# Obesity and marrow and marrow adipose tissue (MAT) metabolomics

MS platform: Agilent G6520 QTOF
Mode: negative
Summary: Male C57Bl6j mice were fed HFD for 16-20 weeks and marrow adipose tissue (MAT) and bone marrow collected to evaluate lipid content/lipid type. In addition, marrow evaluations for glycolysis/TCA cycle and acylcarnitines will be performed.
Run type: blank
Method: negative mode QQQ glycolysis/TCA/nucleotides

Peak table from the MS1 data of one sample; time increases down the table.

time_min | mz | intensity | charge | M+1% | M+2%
24.40 | 289.911 | 8.1e2 | - | - | -
24.40 | 518.845 | 4.5e2 | - | - | -
24.42 | 136.937 | 5.6e2 | - | - | -
24.42 | 578.819 | 3.3e2 | - | - | -
24.44 | 372.971 | 4.1e2 | - | - | -
24.44 | 490.808 | 3.6e2 | - | - | -
24.45 | 268.899 | 7.0e2 | - | - | -
24.47 | 371.870 | 6.7e2 | - | - | -
24.47 | 535.810 | 3.9e2 | - | - | -
24.49 | 536.807 | 3.5e2 | - | - | -
24.49 | 594.779 | 3.4e2 | - | - | -
24.50 | 398.865 | 6.8e2 | - | - | -
24.50 | 407.280 | 6.2e2 | - | - | -
24.50 | 456.833 | 5.9e2 | - | - | -
24.50 | 279.236 | 5.8e2 | - | - | -
24.50 | 413.826 | 4.3e2 | - | - | -
24.50 | 260.921 | 3.9e2 | - | - | -
24.54 | 332.915 | 3.9e2 | - | - | -
24.62 | 329.028 | 5.1e2 | - | - | -
24.69 | 372.868 | 6.9e2 | - | - | -
24.70 | 397.870 | 6.5e2 | - | - | -
24.70 | 518.852 | 4.3e2 | - | - | -
24.70 | 444.869 | 3.4e2 | - | - | -
24.72 | 325.017 | 6.6e2 | - | - | -
24.72 | 470.260 | 4.3e2 | - | - | -
24.72 | 306.078 | 3.9e2 | - | - | -
24.74 | 488.285 | 7.5e2 | - | - | -
24.74 | 313.907 | 6.6e2 | - | - | -
24.74 | 348.874 | 4.0e2 | - | - | -
24.74 | 372.974 | 3.6e2 | - | - | -
24.75 | 501.267 | 7.1e2 | - | - | -
24.80 | 397.862 | 7.4e2 | - | - | -
24.82 | 259.924 | 4.0e2 | - | - | -
24.84 | 257.926 | 8.3e2 | - | - | -
24.85 | 371.872 | 7.5e2 | - | - | -
24.85 | 433.298 | 6.6e2 | - | - | -
24.85 | 503.280 | 6.3e2 | - | - | -
24.85 | 407.281 | 5.5e2 | - | - | -
24.85 | 490.800 | 4.3e2 | - | - | -
24.87 | 314.904 | 7.1e2 | - | - | -
24.87 | 444.238 | 3.6e2 | - | - | -
24.89 | 594.778 | 3.8e2 | - | - | -
24.89 | 433.292 | 3.8e2 | - | - | -
24.90 | 475.848 | 4.4e2 | - | - | -
24.94 | 290.905 | 6.6e2 | - | - | -
24.98 | 476.842 | 3.7e2 | - | - | -
25.00 | 398.861 | 5.2e2 | - | - | -
25.02 | 535.813 | 5.0e2 | - | - | -
25.08 | 518.851 | 3.4e2 | - | - | -
25.13 | 259.922 | 5.6e2 | - | - | -
25.15 | 490.806 | 4.7e2 | - | - | -
25.15 | 235.924 | 4.6e2 | - | - | -
25.15 | 371.867 | 4.5e2 | - | - | -
25.17 | 456.832 | 5.1e2 | - | - | -
25.18 | 332.915 | 6.8e2 | - | - | -
25.18 | 313.907 | 6.2e2 | - | - | -
25.18 | 444.865 | 5.5e2 | - | - | -
25.18 | 578.817 | 4.3e2 | - | - | -
25.20 | 268.902 | 8.3e2 | - | - | -
25.20 | 395.868 | 7.7e2 | - | - | -
25.20 | 209.935 | 7.4e2 | - | - | -
25.20 | 162.839 | 6.0e2 | - | - | -
25.20 | 433.295 | 4.9e2 | - | - | -
25.20 | 276.935 | 4.9e2 | - | - | -
25.20 | 488.284 | 4.6e2 | - | - | -
25.20 | 256.236 | 3.7e2 | - | - | -
25.22 | 279.234 | 5.6e2 | - | - | -
25.22 | 156.944 | 4.9e2 | - | - | -
25.22 | 476.838 | 3.7e2 | - | - | -
25.27 | 440.872 | 5.5e2 | - | - | -
25.27 | 176.046 | 3.8e2 | - | - | -
25.27 | 306.076 | 3.6e2 | - | - | -
25.32 | 372.868 | 7.2e2 | - | - | -
25.32 | 462.271 | 4.0e2 | - | - | -
25.38 | 343.996 | 4.0e2 | - | - | -
25.43 | 160.842 | 7.2e2 | - | - | -
25.43 | 325.021 | 5.6e2 | - | - | -
25.45 | 198.955 | 7.9e2 | - | - | -
25.48 | 368.885 | 3.6e2 | - | - | -
25.52 | 371.871 | 7.6e2 | - | - | -
25.52 | 475.847 | 5.2e2 | - | - | -
25.52 | 440.879 | 3.9e2 | - | - | -
25.53 | 371.866 | 7.8e2 | - | - | -
25.53 | 430.837 | 7.5e2 | - | - | -
25.55 | 463.271 | 7.6e2 | - | - | -
25.55 | 259.922 | 5.6e2 | - | - | -
25.55 | 367.887 | 4.8e2 | - | - | -
25.58 | 136.936 | 5.6e2 | - | - | -
25.58 | 256.237 | 5.5e2 | - | - | -
25.58 | 276.936 | 4.4e2 | - | - | -
25.60 | 330.923 | 6.9e2 | - | - | -
25.63 | 490.802 | 5.6e2 | - | - | -
25.63 | 313.905 | 5.1e2 | - | - | -
25.65 | 462.268 | 4.6e2 | - | - | -
25.66 | 536.809 | 4.3e2 | - | - | -
25.66 | 444.242 | 3.4e2 | - | - | -
25.66 | 332.917 | 3.3e2 | - | - | -
25.71 | 346.879 | 5.5e2 | - | - | -
25.76 | 279.234 | 4.8e2 | - | - | -
25.78 | 259.926 | 4.2e2 | - | - | -
